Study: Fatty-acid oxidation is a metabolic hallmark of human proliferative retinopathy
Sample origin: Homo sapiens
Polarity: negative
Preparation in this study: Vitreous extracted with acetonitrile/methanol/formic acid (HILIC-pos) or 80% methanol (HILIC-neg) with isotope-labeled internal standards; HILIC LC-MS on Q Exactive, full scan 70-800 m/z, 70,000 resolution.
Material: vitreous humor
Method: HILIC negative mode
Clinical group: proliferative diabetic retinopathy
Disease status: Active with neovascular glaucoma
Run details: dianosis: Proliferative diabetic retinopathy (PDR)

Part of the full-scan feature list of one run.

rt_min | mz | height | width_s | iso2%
6.55 | 172.950 | 1.6e5 | 11 | -
6.56 | 142.021 | 1.0e6 | 1 | -
6.57 | 163.025 | 1.3e5 | 2 | -
6.58 | 135.030 | 6.4e5 | 3 | -
6.59 | 105.019 | 1.6e6 | 4 | -
6.59 | 512.331 | 4.6e5 | 201 | -
6.59 | 212.061 | 1.2e5 | 5 | -
6.59 | 99.006 | 9.2e5 | 2 | -
6.60 | 90.986 | 1.7e5 | 44 | -
6.62 | 135.030 | 6.7e5 | 4 | -
6.62 | 127.001 | 5.5e5 | 43 | -
6.62 | 194.906 | 4.1e5 | 74 | -
6.62 | 172.966 | 1.8e5 | 22 | -
6.62 | 435.276 | 1.4e5 | 56 | -
6.62 | 172.950 | 1.4e5 | 7 | -
6.62 | 71.014 | 1.5e5 | 7 | -
6.64 | 115.004 | 2.5e5 | 6 | -
6.66 | 108.996 | 9.9e5 | 3 | -
6.66 | 175.037 | 1.5e5 | 8 | -
6.67 | 142.020 | 1.0e6 | 3 | -
6.69 | 135.030 | 6.5e5 | 1 | -
6.69 | 105.019 | 1.6e6 | 2 | -
6.69 | 175.025 | 9.0e5 | 7 | -
6.70 | 175.035 | 1.8e5 | 9 | -
6.70 | 240.001 | 1.3e5 | 5 | -
6.71 | 108.996 | 1.1e6 | 6 | -
6.71 | 135.030 | 5.5e5 | 1 | -
6.71 | 141.012 | 1.8e5 | 13 | -
6.71 | 172.950 | 1.6e5 | 3 | -
6.71 | 76.970 | 1.6e6 | 21 | -
6.71 | 142.020 | 1.0e6 | 5 | -
6.71 | 99.006 | 8.6e5 | 4 | -
6.71 | 71.014 | 1.6e5 | 1 | -
6.72 | 407.281 | 1.2e6 | 241 | -
6.72 | 115.004 | 2.6e5 | 4 | -
6.72 | 253.050 | 1.4e5 | 3 | -
6.72 | 175.051 | 1.9e5 | 16 | -
6.72 | 172.966 | 1.8e5 | 6 | -
6.75 | 212.065 | 3.3e5 | 31 | -
6.75 | 199.969 | 2.4e5 | 6 | -
6.76 | 115.004 | 2.9e5 | 2 | -
6.76 | 141.012 | 1.7e5 | 9 | -
6.76 | 635.360 | 1.4e5 | 33 | -
6.76 | 135.030 | 6.1e5 | 6 | -
6.77 | 172.950 | 1.8e5 | 11 | -
6.78 | 76.970 | 1.4e6 | 2 | -
6.79 | 141.012 | 1.5e5 | 5 | -
6.79 | 175.025 | 8.0e5 | 4 | -
6.82 | 141.012 | 1.5e5 | 5 | -
6.83 | 175.037 | 1.6e5 | 4 | -
6.84 | 115.004 | 3.3e5 | 4 | -
6.84 | 135.030 | 5.8e5 | 3 | -
6.84 | 71.014 | 2.0e5 | 11 | -
6.85 | 172.952 | 1.8e5 | 3 | -
6.85 | 108.996 | 1.1e6 | 11 | -
6.85 | 175.025 | 7.9e5 | 1 | -
6.85 | 119.017 | 4.4e5 | 11 | -
6.85 | 175.051 | 1.8e5 | 16 | -
6.86 | 76.970 | 1.6e6 | 4 | -
6.86 | 212.086 | 2.9e5 | 25 | -
6.86 | 115.004 | 3.9e5 | 2 | -
6.87 | 141.011 | 1.4e5 | 4 | -
6.88 | 99.006 | 7.9e5 | 2 | -
6.91 | 144.067 | 1.3e5 | 10 | -
6.91 | 135.030 | 6.0e5 | 5 | -
6.91 | 115.004 | 5.9e5 | 3 | -
6.91 | 201.077 | 1.2e5 | 9 | -
6.92 | 172.950 | 1.9e5 | 2 | -
6.92 | 141.012 | 1.5e5 | 4 | -
6.93 | 76.970 | 1.5e6 | 5 | -
6.93 | 202.072 | 1.2e5 | 5 | -
6.94 | 212.089 | 1.3e5 | 16 | -
6.94 | 115.004 | 7.3e5 | 2 | -
6.94 | 99.006 | 7.2e5 | 4 | -
6.95 | 364.239 | 2.7e5 | 190 | -
6.95 | 142.020 | 8.7e5 | 4 | -
6.96 | 212.066 | 3.2e5 | 29 | -
6.96 | 172.950 | 1.9e5 | 16 | -
6.96 | 141.011 | 1.5e5 | 4 | -
6.97 | 135.030 | 6.3e5 | 19 | -
6.97 | 119.017 | 4.6e5 | 5 | -
6.98 | 188.057 | 1.1e6 | 5 | -
6.99 | 205.072 | 3.3e5 | 8 | -
6.99 | 172.952 | 1.8e5 | 4 | -
6.99 | 105.019 | 1.6e6 | 4 | -
7.00 | 142.020 | 8.7e5 | 3 | -
7.00 | 187.061 | 1.9e5 | 10 | -
7.00 | 189.077 | 1.3e5 | 8 | -
7.00 | 108.996 | 1.0e6 | 5 | -
7.01 | 105.019 | 1.2e6 | 1 | -
7.03 | 172.952 | 1.8e5 | 6 | -
7.04 | 141.012 | 1.5e5 | 8 | -
7.05 | 108.996 | 1.0e6 | 3 | -
7.05 | 71.014 | 3.7e5 | 10 | -
7.05 | 173.046 | 3.3e5 | 9 | -
7.05 | 243.160 | 1.6e5 | 8 | -
7.06 | 114.020 | 4.8e5 | 3 | -
7.07 | 88.040 | 4.1e5 | 3 | -
7.08 | 156.030 | 3.0e5 | 5 | -
7.08 | 130.051 | 1.4e6 | 5 | -
